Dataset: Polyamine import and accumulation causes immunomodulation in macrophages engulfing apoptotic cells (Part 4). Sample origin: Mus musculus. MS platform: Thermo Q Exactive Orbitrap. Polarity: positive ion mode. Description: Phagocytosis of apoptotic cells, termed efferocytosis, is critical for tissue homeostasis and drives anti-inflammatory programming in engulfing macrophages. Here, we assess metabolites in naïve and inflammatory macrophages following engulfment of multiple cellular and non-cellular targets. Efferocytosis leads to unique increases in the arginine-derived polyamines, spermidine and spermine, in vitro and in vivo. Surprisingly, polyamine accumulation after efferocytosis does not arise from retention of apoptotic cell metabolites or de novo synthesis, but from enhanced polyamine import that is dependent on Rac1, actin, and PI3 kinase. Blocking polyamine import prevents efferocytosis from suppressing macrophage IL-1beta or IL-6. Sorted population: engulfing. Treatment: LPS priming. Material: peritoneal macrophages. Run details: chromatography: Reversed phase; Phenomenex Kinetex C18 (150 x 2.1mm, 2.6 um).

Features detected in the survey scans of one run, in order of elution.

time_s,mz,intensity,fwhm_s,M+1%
184,193.108,8.4e4,5,-
184,93.045,8.2e4,1,-
184,132.055,8.1e4,2,-
184,147.066,7.8e4,4,-
184,121.076,7.7e4,1,-
184,82.066,7.7e4,2,-
184,195.087,7.4e4,5,-
184,131.045,7.0e4,7,-
184,163.061,6.3e4,3,-
184,110.084,6.2e4,2,-
184,142.097,5.7e4,5,-
184,173.082,5.7e4,3,-
184,155.129,5.5e4,4,-
184,159.066,5.4e4,5,-
184,132.102,5.4e4,8,-
184,114.103,5.3e4,2,-
184,118.065,5.0e4,1,-
184,210.127,5.0e4,12,-
184,162.066,5.0e4,2,-
184,66.035,5.0e4,4,-
184,137.090,4.9e4,2,-
184,126.079,4.8e4,16,-
184,149.071,4.7e4,2,-
184,109.064,4.0e4,4,-
184,116.054,3.7e4,4,-
184,178.097,3.6e4,2,-
184,96.045,3.4e4,6,-
184,169.144,3.4e4,3,-
184,110.035,3.3e4,3,-
184,133.051,3.1e4,5,-
184,137.058,3.0e4,5,-
184,192.124,3.0e4,4,-
184,164.094,2.9e4,1,-
184,123.043,2.9e4,2,-
184,187.097,2.8e4,7,-
184,179.056,2.8e4,4,-
184,192.087,2.8e4,4,-
184,114.079,2.8e4,4,-
184,176.082,2.8e4,4,-
184,141.053,2.7e4,9,-
184,119.045,2.7e4,6,-
184,166.080,2.6e4,13,-
184,106.053,2.5e4,4,-
184,168.125,2.4e4,11,-
184,169.072,2.3e4,10,-
184,216.087,2.2e4,2,-
184,232.118,2.0e4,2,-
184,192.100,2.0e4,5,-
184,171.076,2.0e4,5,-
184,153.065,2.0e4,13,-
184,190.097,1.8e4,8,-
184,790.620,1.8e4,4,-
184,167.056,2.0e4,13,-
185,628.193,5.7e5,2,-
185,629.194,4.0e5,2,58
185,110.020,2.4e5,46,-
185,195.122,1.1e5,18,-
185,656.224,6.3e4,2,63
185,633.147,3.0e4,2,-
185,69.799,2.2e4,1,-
185,310.309,2.2e4,14,-
185,155.069,2.1e4,12,-
185,497.341,1.9e4,4,-
185,85.077,9.1e5,20,-
185,74.097,6.5e5,15,-
185,136.021,1.6e5,75,9
185,100.076,1.0e5,7,-
185,156.040,9.5e4,7,-
185,159.113,8.3e4,20,-
185,113.067,7.3e4,4,-
185,223.063,4.6e4,2,-
185,371.100,3.6e4,2,-
185,131.118,2.8e4,19,-
185,127.074,2.3e4,7,-
185,164.094,2.0e4,3,-
185,127.106,2.0e4,7,-
185,89.035,1.9e4,10,-
185,98.072,1.3e6,18,-
185,95.061,1.1e6,5,-
185,72.045,8.8e5,14,-
185,68.050,7.6e5,13,-
185,75.056,5.1e5,8,-
185,90.055,4.4e5,7,-
185,101.035,2.4e5,8,-
185,92.035,1.0e5,6,-
185,117.030,8.8e4,5,-
185,160.096,8.3e4,10,-
185,140.077,7.1e4,9,-
185,113.067,6.7e4,6,-
185,102.066,6.4e4,5,-
185,118.069,5.0e4,7,-
185,136.075,2.6e4,9,-
185,80.038,2.4e4,5,-
185,104.071,2.4e4,21,-
185,169.108,2.0e4,4,-
185,213.982,2.0e4,15,-
186,124.083,9.1e4,6,-
187,130.061,4.1e4,15,-
187,126.074,2.0e4,37,-
187,118.086,9.1e4,8,-
187,106.050,3.8e4,6,-
188,274.273,3.2e5,8,17
188,776.230,1.8e5,4,65
188,139.098,5.1e4,9,-
188,343.130,2.0e4,5,-
188,108.064,2.0e4,15,-
188,149.090,1.8e4,20,-
188,167.154,1.8e4,8,-
188,69.045,2.3e5,8,-
188,101.048,6.4e4,8,-
188,124.093,3.6e4,9,-
188,113.076,3.4e4,5,-
188,783.183,2.6e4,5,-
188,81.053,2.6e4,2,-
188,79.042,2.6e4,7,-
188,75.032,2.5e4,11,-
189,804.260,3.1e4,4,53
189,130.095,2.9e4,4,-
189,780.226,2.7e4,3,-
189,398.173,2.2e4,3,-
189,781.186,5.1e4,4,-
189,782.186,4.4e4,4,-
189,357.146,4.1e4,6,-
190,160.074,6.8e4,1,-
190,124.082,6.3e4,5,-
190,106.001,4.8e4,13,-
190,89.069,1.4e6,7,4
190,194.117,2.6e4,11,-
190,210.977,2.3e4,18,-
190,106.040,2.2e4,11,-
190,167.056,2.0e4,2,-
191,124.083,7.4e4,8,-
191,162.907,2.7e4,20,-
191,164.094,2.1e4,5,-
192,71.061,1.4e6,7,-
192,86.037,3.7e4,4,-
192,371.161,5.2e4,8,23
192,190.920,2.1e4,6,-
193,121.975,1.7e5,9,-
193,158.964,1.5e5,19,-
193,100.060,1.1e5,2,-
193,132.003,6.4e4,5,-
193,123.972,6.2e4,11,-
193,148.935,4.7e4,16,-
193,284.909,3.7e4,12,-
193,276.877,2.2e4,6,-
193,180.113,2.1e4,7,-
193,88.068,8.3e4,12,-
193,203.933,2.8e4,3,-
193,118.065,2.1e4,4,-
194,80.949,6.2e5,12,-
194,230.247,3.1e4,7,-
194,160.087,2.9e4,4,-
194,104.050,2.1e4,2,-
194,176.081,2.0e4,6,-
195,85.077,6.3e5,2,-
195,130.097,2.2e4,10,-
195,112.051,7.4e5,9,-
195,86.037,7.6e4,5,-
195,199.990,6.9e4,11,-
195,105.045,3.2e4,5,-
195,114.079,2.9e4,4,-
195,200.948,2.3e4,7,-
195,119.053,2.1e4,3,-
196,216.922,1.6e5,14,-
196,254.823,4.3e4,6,-
196,89.071,3.3e4,9,-
196,294.938,2.9e4,8,-
196,200.859,2.5e4,11,-
196,342.868,2.0e4,10,-
196,226.951,1.2e5,14,-
196,140.903,5.2e4,19,-
196,208.890,3.9e4,19,-
196,314.778,2.3e4,7,-
196,95.061,9.9e5,4,-
196,74.097,6.0e5,7,-
196,82.053,1.7e5,2,-
196,124.083,7.5e4,10,-
196,284.294,4.0e4,3,-
197,117.066,1.0e6,14,-
197,125.090,6.9e5,25,-
197,74.061,6.1e5,5,-
197,159.076,4.9e5,29,-
197,118.050,3.5e5,32,-
197,131.081,2.9e5,29,-
197,132.065,1.3e5,14,-
197,73.053,1.2e5,6,-
197,114.055,8.2e4,29,-
197,132.055,3.8e4,5,-
197,187.126,2.8e4,6,-
197,119.045,2.1e4,11,-
197,179.129,1.9e4,2,-
197,72.045,9.2e5,9,-
197,74.048,3.3e5,9,-
197,82.042,1.3e5,11,-
197,256.820,4.3e4,19,-
197,167.129,3.8e4,2,-
197,142.086,3.7e4,20,-
197,138.085,3.5e4,10,-
197,136.082,2.9e4,8,-
